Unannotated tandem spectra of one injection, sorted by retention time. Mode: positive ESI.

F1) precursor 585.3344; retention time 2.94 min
<peaks>
86.098(61)
131.121(141)
183.116(57)
183.153(36)
199.112(343)
200.115(41)
208.102(44)
225.127(73)
226.123(77)
227.107(508)
228.111(56)
229.122(237)
242.154(128)
245.118(36)
247.133(103)
326.177(41)
344.188(999)
345.190(145)
</peaks>

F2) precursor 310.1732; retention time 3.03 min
<peaks>
84.083(226)
103.057(123)
104.055(350)
120.083(524)
121.086(66)
129.105(378)
130.088(452)
131.094(62)
147.115(567)
181.101(62)
217.137(586)
218.140(107)
226.158(167)
227.142(61)
244.169(999)
245.133(123)
245.175(97)
300.175(146)
</peaks>

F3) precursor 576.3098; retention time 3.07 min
<peaks>
101.072(108)
110.074(302)
120.083(117)
155.095(178)
217.123(928)
218.126(143)
235.122(443)
245.132(206)
259.140(143)
266.129(466)
314.176(999)
315.175(164)
331.167(132)
363.183(365)
428.222(147)
500.244(121)
573.323(213)
574.328(166)
</peaks>

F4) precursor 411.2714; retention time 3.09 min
<peaks>
98.098(95)
110.074(53)
112.116(192)
113.074(56)
136.081(52)
139.126(58)
141.142(159)
153.107(999)
154.109(115)
169.138(536)
181.103(357)
197.134(506)
199.112(101)
211.149(57)
215.145(817)
216.147(77)
298.185(568)
299.187(99)
</peaks>

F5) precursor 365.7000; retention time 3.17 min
<peaks>
84.084(289)
110.076(999)
116.075(287)
120.086(749)
129.107(276)
136.080(246)
147.120(362)
156.112(267)
166.104(287)
188.080(304)
209.103(320)
211.151(244)
216.151(252)
222.135(334)
229.166(244)
244.180(257)
245.134(253)
264.152(599)
</peaks>

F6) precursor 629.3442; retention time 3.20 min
<peaks>
127.092(64)
141.109(58)
155.089(375)
169.105(142)
187.080(104)
187.115(71)
227.113(88)
229.165(93)
243.146(186)
256.141(122)
284.137(583)
285.139(88)
302.149(92)
316.165(206)
318.181(70)
397.226(64)
415.238(999)
416.242(242)
</peaks>

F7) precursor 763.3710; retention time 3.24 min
<peaks>
147.121(64)
212.065(123)
217.143(149)
226.165(115)
229.165(155)
244.178(805)
245.179(105)
276.066(197)
309.123(136)
314.186(204)
345.128(287)
373.125(207)
428.202(70)
492.204(133)
699.369(459)
700.371(168)
701.375(70)
763.370(999)
</peaks>

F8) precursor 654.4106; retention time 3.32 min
<peaks>
183.157(102)
195.122(101)
200.148(139)
211.154(179)
227.113(71)
228.144(59)
244.141(56)
245.124(108)
278.126(60)
296.137(93)
308.211(96)
324.169(109)
330.216(199)
358.212(98)
427.274(999)
428.276(219)
455.270(274)
456.274(67)
</peaks>

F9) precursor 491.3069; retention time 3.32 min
<peaks>
110.077(60)
120.086(71)
136.082(553)
137.084(79)
183.158(136)
188.080(97)
201.132(55)
211.152(117)
217.140(74)
229.125(64)
229.165(999)
230.167(159)
233.140(112)
235.155(165)
245.139(70)
261.134(83)
263.150(116)
279.146(72)
</peaks>

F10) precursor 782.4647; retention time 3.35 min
<peaks>
147.080(32)
195.119(40)
200.145(93)
211.151(38)
228.141(72)
230.122(30)
244.137(98)
248.131(61)
308.206(132)
309.210(30)
325.195(39)
409.257(88)
458.274(77)
555.331(999)
556.333(289)
557.334(59)
636.387(32)
782.465(79)
</peaks>

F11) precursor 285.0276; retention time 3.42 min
<peaks>
80.051(33)
92.052(539)
93.054(58)
108.047(999)
109.049(135)
110.074(85)
116.073(62)
120.083(65)
129.106(41)
130.020(113)
130.067(35)
132.017(58)
156.015(502)
156.045(24)
157.016(28)
178.137(51)
184.078(33)
223.092(21)
</peaks>

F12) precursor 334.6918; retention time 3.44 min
<peaks>
86.099(166)
96.083(100)
120.083(126)
125.074(267)
139.090(91)
141.106(217)
156.106(565)
166.091(102)
167.086(558)
168.088(93)
183.117(97)
184.111(323)
195.080(223)
201.128(999)
212.108(432)
229.160(399)
239.144(204)
309.151(229)
</peaks>

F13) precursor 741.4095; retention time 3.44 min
<peaks>
155.085(270)
183.154(239)
217.138(212)
229.159(152)
230.119(931)
244.134(144)
245.132(120)
252.139(131)
302.155(136)
337.230(376)
365.226(302)
415.227(201)
440.257(126)
484.303(513)
512.298(516)
513.299(175)
594.335(146)
741.410(999)
</peaks>

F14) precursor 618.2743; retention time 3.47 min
<peaks>
167.086(212)
195.081(134)
211.148(62)
217.138(999)
218.142(195)
229.159(69)
245.134(275)
246.136(56)
259.081(276)
260.082(56)
263.145(67)
328.140(83)
341.191(62)
356.136(70)
360.201(110)
411.211(66)
428.224(80)
475.211(124)
</peaks>

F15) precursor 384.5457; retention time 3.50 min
<peaks>
84.047(104)
101.074(107)
110.074(999)
155.097(402)
183.154(106)
207.129(160)
208.111(135)
209.098(114)
217.123(199)
235.125(235)
237.130(126)
249.105(209)
259.142(176)
266.132(409)
314.658(218)
345.175(102)
363.186(207)
376.156(102)
</peaks>

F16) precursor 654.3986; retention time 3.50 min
<peaks>
169.138(89)
183.154(312)
197.132(98)
211.150(425)
217.137(134)
226.124(336)
228.140(97)
229.124(99)
229.160(156)
244.135(200)
326.178(144)
326.215(353)
330.209(153)
343.206(714)
344.208(155)
427.266(999)
428.268(230)
652.417(234)
</peaks>

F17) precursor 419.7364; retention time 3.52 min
<peaks>
120.083(136)
127.089(242)
133.064(125)
138.130(82)
155.086(999)
156.087(95)
183.154(637)
213.092(325)
217.138(680)
218.141(116)
230.119(908)
231.121(79)
240.176(231)
245.134(313)
252.140(304)
337.230(425)
365.227(99)
399.210(175)
</peaks>

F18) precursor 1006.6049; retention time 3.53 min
<peaks>
183.153(44)
211.149(151)
212.152(22)
229.160(82)
324.235(177)
325.237(36)
326.214(58)
439.302(999)
440.304(235)
441.307(40)
</peaks>

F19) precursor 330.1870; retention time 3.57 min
<peaks>
84.048(98)
102.059(93)
118.091(156)
120.086(574)
132.086(105)
141.108(999)
151.092(98)
152.100(208)
169.104(532)
183.121(195)
199.122(95)
217.142(656)
218.145(101)
227.112(118)
245.139(245)
270.171(336)
298.167(513)
316.178(151)
</peaks>

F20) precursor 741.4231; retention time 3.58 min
<peaks>
155.088(180)
183.157(160)
211.152(70)
217.143(175)
230.123(722)
231.125(71)
245.138(120)
252.144(92)
302.162(78)
337.237(298)
365.232(312)
399.217(75)
484.311(412)
485.313(129)
512.307(421)
513.311(125)
594.348(112)
741.423(999)
</peaks>

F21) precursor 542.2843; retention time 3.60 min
<peaks>
141.107(81)
155.124(160)
183.121(93)
183.157(197)
187.115(147)
187.151(68)
195.121(96)
200.148(419)
201.133(68)
211.153(151)
215.112(92)
215.149(999)
216.151(127)
229.163(92)
294.195(71)
308.210(112)
409.259(96)
537.328(91)
</peaks>

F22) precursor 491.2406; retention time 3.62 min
<peaks>
104.055(190)
116.073(157)
120.083(235)
136.078(421)
169.137(70)
181.100(79)
201.109(199)
217.138(335)
218.140(70)
229.104(197)
229.159(999)
230.161(117)
235.148(173)
245.132(190)
263.143(227)
328.172(63)
360.196(81)
376.175(227)
</peaks>

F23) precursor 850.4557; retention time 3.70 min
<peaks>
132.082(99)
183.151(67)
201.141(409)
229.136(325)
230.117(404)
231.119(66)
257.132(850)
258.135(107)
349.227(190)
377.223(170)
411.208(282)
412.210(74)
508.260(76)
593.352(274)
594.354(107)
621.347(571)
622.349(223)
850.456(999)
</peaks>

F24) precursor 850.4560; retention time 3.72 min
<peaks>
132.083(124)
201.141(422)
202.144(73)
229.136(415)
230.116(537)
257.132(999)
258.134(154)
349.227(277)
377.223(169)
411.207(404)
440.258(95)
496.300(82)
524.290(91)
593.352(318)
594.349(118)
621.346(647)
622.349(248)
850.457(969)
</peaks>

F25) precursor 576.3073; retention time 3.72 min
<peaks>
86.099(136)
110.072(505)
129.103(164)
136.078(170)
155.092(189)
183.152(404)
199.109(198)
217.122(792)
218.124(149)
223.156(154)
229.158(284)
235.122(430)
251.151(189)
259.140(136)
266.127(484)
314.174(999)
363.182(297)
573.325(141)
</peaks>

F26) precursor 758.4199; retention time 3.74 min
<peaks>
171.115(29)
199.111(90)
217.137(175)
227.106(270)
228.109(30)
229.122(56)
245.132(124)
247.133(45)
268.169(93)
326.175(36)
344.187(999)
345.190(159)
387.244(32)
415.239(34)
491.257(53)
588.311(279)
589.313(92)
758.418(58)
</peaks>

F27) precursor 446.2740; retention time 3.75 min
<peaks>
116.072(146)
120.083(119)
183.151(375)
198.126(197)
211.146(177)
212.108(114)
226.122(516)
229.159(999)
230.160(189)
243.110(226)
312.168(152)
321.194(142)
326.211(338)
339.206(162)
340.167(708)
341.168(148)
408.231(119)
425.255(212)
</peaks>

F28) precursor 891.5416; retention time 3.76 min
<peaks>
211.147(65)
226.121(83)
229.158(192)
230.116(60)
243.113(61)
326.212(999)
327.215(192)
340.165(167)
425.258(82)
453.252(517)
454.253(152)
521.314(64)
538.342(358)
539.343(102)
566.337(936)
567.338(295)
663.389(98)
891.543(746)
</peaks>

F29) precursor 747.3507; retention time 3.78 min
<peaks>
129.105(76)
147.116(144)
217.139(46)
226.158(156)
229.159(136)
232.067(52)
244.170(999)
245.132(54)
245.173(123)
258.185(38)
260.065(37)
357.118(294)
358.119(75)
360.197(50)
488.292(37)
489.241(40)
530.308(46)
747.351(894)
</peaks>

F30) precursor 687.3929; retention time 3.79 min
<peaks>
116.073(215)
155.085(153)
183.153(905)
211.147(925)
221.106(445)
229.158(999)
230.162(165)
249.103(969)
250.105(250)
326.212(575)
360.197(188)
362.187(950)
363.190(205)
459.241(336)
544.335(207)
572.326(436)
573.329(188)
687.391(309)
</peaks>

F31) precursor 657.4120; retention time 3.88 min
<peaks>
126.058(30)
169.138(35)
171.154(63)
195.116(34)
197.133(49)
199.149(134)
217.138(22)
229.159(79)
263.146(444)
264.149(65)
298.218(23)
360.200(999)
361.203(216)
362.208(23)
395.272(22)
459.269(45)
</peaks>

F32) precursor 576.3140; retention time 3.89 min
<peaks>
110.074(316)
116.072(284)
136.077(239)
155.095(279)
167.089(203)
169.139(200)
183.152(478)
217.123(986)
222.117(321)
229.160(999)
235.124(428)
245.132(315)
263.148(220)
266.131(428)
314.178(990)
315.178(240)
326.214(514)
363.187(348)
</peaks>

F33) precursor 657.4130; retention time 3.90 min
<peaks>
120.083(30)
155.086(53)
169.138(43)
171.153(90)
195.118(31)
197.134(56)
199.149(146)
217.139(36)
229.160(108)
245.130(27)
263.146(524)
264.149(73)
296.206(35)
298.218(39)
360.201(999)
361.203(223)
362.206(27)
459.272(49)
</peaks>

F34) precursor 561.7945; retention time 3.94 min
<peaks>
116.072(123)
120.082(154)
136.079(999)
137.082(139)
183.153(151)
217.138(500)
218.138(180)
229.161(104)
230.118(137)
235.148(557)
236.153(120)
245.132(205)
263.144(711)
264.147(319)
360.199(440)
361.201(641)
362.205(128)
430.725(167)
</peaks>

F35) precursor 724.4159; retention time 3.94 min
<peaks>
155.084(450)
183.153(495)
211.146(234)
217.138(315)
229.159(351)
230.119(186)
240.176(182)
244.134(225)
245.133(275)
252.141(210)
326.214(200)
337.228(723)
338.233(224)
365.226(959)
366.226(240)
480.291(811)
481.293(352)
724.415(999)
</peaks>

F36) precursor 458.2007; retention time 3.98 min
<peaks>
86.098(36)
110.072(81)
116.071(55)
120.081(40)
126.056(40)
129.102(62)
154.051(55)
170.060(45)
183.153(88)
202.055(111)
211.148(42)
227.178(103)
228.180(94)
229.157(999)
230.160(114)
251.155(44)
263.140(112)
360.195(50)
</peaks>

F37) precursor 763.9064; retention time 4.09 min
<peaks>
130.050(54)
147.077(268)
155.084(65)
183.149(94)
211.147(63)
217.135(96)
227.104(87)
229.157(86)
230.116(68)
235.145(75)
244.132(999)
245.134(196)
263.143(116)
326.210(118)
337.226(113)
360.196(97)
365.222(157)
656.328(136)
</peaks>

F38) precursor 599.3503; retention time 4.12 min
<peaks>
116.071(200)
167.082(209)
169.134(89)
197.129(111)
215.086(81)
217.134(999)
218.137(85)
230.115(99)
243.080(81)
245.129(419)
257.096(84)
263.141(522)
264.143(59)
296.199(73)
340.133(355)
360.193(510)
361.195(126)
459.209(77)
</peaks>

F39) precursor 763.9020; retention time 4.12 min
<peaks>
147.077(118)
155.082(58)
183.150(70)
217.134(125)
227.104(56)
229.156(75)
244.130(999)
245.132(144)
263.141(109)
326.209(111)
337.225(117)
360.193(252)
361.193(58)
365.219(111)
395.197(64)
609.341(57)
656.327(101)
657.329(58)
</peaks>

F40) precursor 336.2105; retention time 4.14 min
<peaks>
86.097(57)
98.060(160)
103.055(134)
110.070(74)
120.081(999)
121.085(62)
126.055(196)
167.118(122)
169.134(138)
171.149(312)
172.154(58)
182.116(110)
195.114(225)
197.131(72)
199.145(216)
217.133(214)
245.129(61)
294.181(83)
</peaks>

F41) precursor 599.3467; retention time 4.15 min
<peaks>
116.071(174)
120.081(68)
167.081(95)
169.134(76)
197.128(106)
217.134(999)
218.136(75)
229.153(113)
230.112(96)
245.130(288)
257.096(126)
263.140(338)
264.144(80)
296.197(71)
340.132(331)
360.191(433)
361.197(121)
459.202(62)
</peaks>

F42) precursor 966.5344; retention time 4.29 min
<peaks>
169.135(34)
195.112(25)
263.140(115)
264.145(35)
360.194(999)
361.196(217)
362.197(29)
381.214(56)
382.217(25)
409.210(133)
410.215(30)
459.261(37)
480.282(47)
481.284(25)
508.280(173)
509.281(48)
607.346(104)
608.350(43)
</peaks>

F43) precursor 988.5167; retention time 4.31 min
<peaks>
116.071(17)
230.118(42)
263.141(20)
326.208(28)
336.162(18)
337.223(40)
360.194(68)
365.217(19)
473.277(19)
480.286(21)
776.424(19)
841.449(21)
842.440(17)
944.484(22)
984.511(36)
985.533(46)
986.508(35)
988.517(999)
</peaks>

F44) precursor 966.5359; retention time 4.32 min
<peaks>
169.135(50)
195.116(25)
197.131(28)
230.114(24)
263.142(108)
264.141(27)
360.194(999)
361.197(222)
362.200(28)
381.218(42)
409.211(158)
410.211(30)
459.263(46)
480.283(42)
508.282(181)
509.282(60)
607.349(70)
608.350(33)
</peaks>

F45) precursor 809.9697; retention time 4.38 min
<peaks>
126.057(25)
195.115(39)
197.131(52)
200.140(47)
228.137(42)
229.157(32)
263.141(462)
264.146(61)
308.197(39)
326.207(25)
360.194(999)
361.197(219)
362.200(26)
409.247(27)
537.307(27)
620.346(28)
638.356(48)
639.359(42)
</peaks>

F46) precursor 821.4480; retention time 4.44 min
<peaks>
155.082(215)
183.151(368)
200.139(265)
211.145(222)
213.089(204)
229.157(203)
263.139(349)
337.222(284)
360.192(999)
361.196(388)
365.218(266)
429.213(241)
577.299(208)
707.393(400)
707.895(303)
708.402(320)
793.423(293)
794.422(212)
</peaks>

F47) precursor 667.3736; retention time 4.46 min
<peaks>
169.134(433)
213.089(845)
215.139(326)
227.115(326)
229.152(347)
230.115(390)
244.133(420)
298.176(363)
326.172(347)
358.156(339)
409.206(482)
427.210(324)
455.216(999)
473.278(652)
495.258(357)
540.301(523)
568.299(416)
639.366(378)
</peaks>

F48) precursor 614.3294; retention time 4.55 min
<peaks>
116.069(193)
129.107(202)
140.123(197)
183.094(179)
183.149(304)
184.076(207)
211.146(410)
213.122(160)
217.124(161)
229.099(246)
229.155(669)
261.133(999)
262.135(263)
289.129(398)
316.192(191)
326.204(161)
495.716(177)
612.308(174)
</peaks>

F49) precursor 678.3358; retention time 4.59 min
<peaks>
116.071(175)
183.150(502)
184.156(146)
185.053(102)
211.145(677)
213.157(104)
229.156(258)
258.060(178)
263.134(112)
271.141(106)
325.140(999)
326.144(225)
326.209(287)
327.214(132)
353.137(318)
407.210(115)
430.189(115)
657.261(119)
</peaks>

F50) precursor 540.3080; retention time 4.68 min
<peaks>
120.080(431)
132.102(228)
169.133(999)
185.091(220)
195.116(204)
197.128(473)
217.132(349)
229.155(260)
245.128(243)
296.195(249)
310.136(404)
342.182(286)
381.212(236)
395.262(339)
409.208(659)
473.272(613)
480.278(252)
508.275(297)
</peaks>

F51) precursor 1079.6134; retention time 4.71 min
<peaks>
120.081(44)
230.114(52)
245.126(48)
361.192(45)
376.227(57)
409.205(93)
410.198(55)
473.274(999)
474.278(193)
475.278(91)
508.275(196)
509.279(81)
525.322(41)
537.301(58)
572.344(89)
607.338(127)
653.360(45)
653.373(49)
</peaks>

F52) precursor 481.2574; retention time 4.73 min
<peaks>
86.099(80)
116.068(112)
120.078(78)
129.102(129)
172.098(144)
175.117(161)
185.077(114)
195.123(91)
223.106(91)
232.035(82)
258.068(88)
265.136(91)
266.158(79)
283.108(85)
344.167(115)
388.704(84)
450.240(83)
481.262(999)
</peaks>

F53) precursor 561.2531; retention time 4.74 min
<peaks>
110.070(216)
116.069(199)
195.148(201)
263.136(267)
394.696(236)
407.190(206)
430.186(612)
441.215(528)
441.719(339)
442.221(231)
475.730(324)
476.731(229)
499.233(327)
525.257(999)
525.762(292)
526.259(342)
547.253(204)
561.250(654)
</peaks>

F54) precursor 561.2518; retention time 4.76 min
<peaks>
116.068(179)
136.077(168)
227.106(157)
235.116(151)
263.138(178)
359.145(160)
381.668(181)
391.677(172)
394.196(263)
407.675(205)
430.690(198)
441.216(463)
441.715(198)
525.259(581)
525.760(361)
526.741(173)
547.253(277)
561.250(999)
</peaks>

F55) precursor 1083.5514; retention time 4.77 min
<peaks>
252.129(91)
329.177(69)
337.222(103)
338.225(103)
365.218(128)
473.276(64)
474.279(76)
475.216(91)
562.271(78)
577.297(184)
578.302(71)
609.333(113)
677.373(73)
719.342(103)
839.427(134)
1055.568(98)
1056.560(69)
1083.552(999)
</peaks>

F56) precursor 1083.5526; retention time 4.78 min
<peaks>
229.161(95)
230.114(66)
283.106(67)
284.163(66)
337.224(115)
360.194(66)
474.265(67)
475.225(109)
577.296(103)
586.326(66)
609.343(163)
685.362(71)
719.359(89)
720.339(64)
839.427(143)
1055.557(140)
1056.564(157)
1083.550(999)
</peaks>

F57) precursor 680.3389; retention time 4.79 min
<peaks>
129.105(268)
183.152(150)
201.128(170)
229.158(322)
232.071(169)
244.125(133)
260.068(193)
309.134(145)
323.195(125)
326.213(135)
327.145(999)
328.150(162)
348.176(155)
355.138(216)
360.196(122)
377.245(133)
531.525(133)
536.840(128)
</peaks>

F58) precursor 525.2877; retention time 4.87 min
<peaks>
100.044(109)
136.072(107)
173.133(109)
185.068(143)
192.136(169)
193.146(103)
215.061(129)
228.011(101)
228.104(108)
266.084(108)
266.129(140)
281.119(122)
281.147(116)
294.059(108)
312.115(145)
326.213(107)
327.131(106)
525.288(999)
</peaks>

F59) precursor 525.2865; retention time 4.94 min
<peaks>
101.073(94)
129.101(193)
135.880(92)
145.065(146)
147.080(129)
168.136(103)
183.146(150)
186.087(113)
211.150(117)
263.143(124)
285.129(100)
304.028(98)
313.068(98)
323.715(113)
399.196(111)
409.147(107)
425.466(103)
525.288(999)
</peaks>

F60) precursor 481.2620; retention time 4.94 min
<peaks>
67.006(92)
110.074(160)
110.095(106)
120.082(203)
136.054(94)
146.065(106)
149.088(115)
156.076(141)
217.115(114)
243.065(106)
254.105(131)
255.069(104)
288.128(97)
296.122(103)
309.155(92)
357.132(98)
359.069(99)
481.261(999)
</peaks>

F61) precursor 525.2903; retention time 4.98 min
<peaks>
116.068(224)
120.082(158)
147.119(95)
183.147(143)
202.048(101)
275.083(114)
295.158(102)
297.122(169)
300.138(100)
301.669(96)
309.127(112)
336.682(119)
363.683(96)
380.135(130)
381.686(99)
428.106(119)
496.517(100)
525.288(999)
</peaks>

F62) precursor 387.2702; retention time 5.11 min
<peaks>
110.073(132)
120.064(145)
129.065(112)
135.068(102)
165.129(156)
169.037(103)
196.100(112)
201.944(101)
202.085(102)
215.010(149)
238.104(102)
262.089(101)
279.047(102)
285.113(105)
306.143(178)
374.729(119)
385.297(113)
387.270(999)
</peaks>

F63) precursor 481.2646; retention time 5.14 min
<peaks>
77.911(90)
84.082(92)
102.057(139)
110.071(206)
129.099(122)
147.071(92)
152.145(90)
172.094(247)
240.089(88)
253.093(108)
254.104(97)
266.896(87)
285.063(91)
310.106(87)
335.141(115)
376.233(125)
417.127(87)
481.264(999)
</peaks>

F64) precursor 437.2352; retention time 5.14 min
<peaks>
84.044(122)
86.027(106)
129.107(144)
147.078(111)
148.080(82)
157.106(82)
177.024(82)
178.998(86)
188.075(84)
211.147(188)
212.089(119)
226.147(80)
229.162(88)
269.184(78)
280.148(139)
298.194(123)
411.684(82)
437.236(999)
</peaks>

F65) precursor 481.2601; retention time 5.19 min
<peaks>
86.097(105)
109.975(87)
110.070(130)
112.086(99)
129.098(130)
172.097(170)
182.033(99)
209.093(88)
212.124(89)
231.112(118)
246.912(90)
253.113(104)
254.100(94)
275.022(95)
285.098(112)
294.080(94)
399.163(94)
481.260(999)
</peaks>

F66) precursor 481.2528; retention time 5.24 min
<peaks>
84.079(107)
86.099(78)
108.089(77)
110.072(150)
129.099(116)
130.069(77)
135.024(88)
137.078(75)
145.036(76)
158.086(87)
172.100(75)
254.092(76)
256.088(82)
263.160(101)
279.095(79)
314.073(79)
337.381(78)
481.253(999)
</peaks>

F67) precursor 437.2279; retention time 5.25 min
<peaks>
83.048(136)
84.042(115)
110.071(180)
113.070(202)
116.072(218)
130.067(154)
168.092(123)
172.093(215)
183.144(250)
191.104(354)
208.102(153)
255.111(114)
283.141(115)
295.099(118)
327.148(115)
342.192(118)
405.117(114)
437.227(999)
</peaks>

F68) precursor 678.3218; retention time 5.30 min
<peaks>
116.070(150)
155.082(57)
183.148(735)
184.153(219)
211.143(689)
212.146(126)
229.154(105)
240.039(125)
258.049(370)
259.050(56)
325.129(999)
326.131(223)
326.206(233)
327.204(73)
353.123(704)
354.127(210)
450.178(97)
451.179(113)
</peaks>

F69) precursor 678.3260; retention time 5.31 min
<peaks>
102.054(44)
116.071(87)
183.149(689)
184.153(127)
211.144(809)
212.146(86)
213.151(50)
229.154(94)
240.041(123)
258.051(324)
325.129(999)
326.134(211)
326.208(195)
327.207(72)
353.125(629)
354.123(159)
450.181(109)
451.178(44)
</peaks>

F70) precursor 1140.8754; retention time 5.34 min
<peaks>
86.097(733)
159.092(890)
213.086(975)
252.134(521)
275.104(956)
276.106(468)
355.197(575)
387.206(438)
388.189(529)
459.224(904)
460.225(430)
480.239(484)
516.246(999)
517.248(551)
587.280(743)
588.285(432)
769.387(555)
981.470(446)
</peaks>

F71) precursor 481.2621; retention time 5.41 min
<peaks>
89.060(111)
96.084(105)
110.071(164)
112.077(111)
122.072(98)
130.048(166)
183.154(103)
188.070(122)
194.191(351)
260.929(106)
272.859(98)
278.888(114)
295.008(102)
300.176(113)
341.255(185)
363.183(103)
449.006(101)
481.261(999)
</peaks>

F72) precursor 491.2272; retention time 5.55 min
<peaks>
82.064(25)
85.031(27)
94.066(25)
141.007(25)
155.094(28)
213.084(25)
235.169(23)
247.079(34)
285.057(77)
285.120(24)
286.061(27)
325.069(38)
327.079(23)
334.661(24)
391.208(44)
435.163(28)
472.745(23)
491.226(999)
</peaks>

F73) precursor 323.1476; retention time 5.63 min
<peaks>
110.070(75)
113.058(73)
128.074(79)
135.084(72)
151.123(80)
169.130(75)
171.109(79)
190.068(79)
227.121(77)
233.073(76)
250.091(83)
251.125(429)
260.874(79)
264.185(82)
265.117(74)
271.109(73)
317.098(75)
323.146(999)
</peaks>

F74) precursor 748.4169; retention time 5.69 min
<peaks>
93.074(220)
115.089(246)
136.077(948)
198.121(273)
226.121(999)
230.113(216)
295.165(563)
296.176(279)
344.155(212)
361.183(273)
370.261(285)
389.179(220)
405.211(260)
503.244(521)
520.280(511)
521.278(372)
607.309(556)
608.320(240)
</peaks>

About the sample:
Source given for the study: environmental samples
Mass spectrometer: maXis
Preparation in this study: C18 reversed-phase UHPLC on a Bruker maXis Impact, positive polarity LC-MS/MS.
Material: bacterial isolate
Setting: cave
Title: Cave Bacteria Metabolic Profiling
Keywords: Cave Bacteria
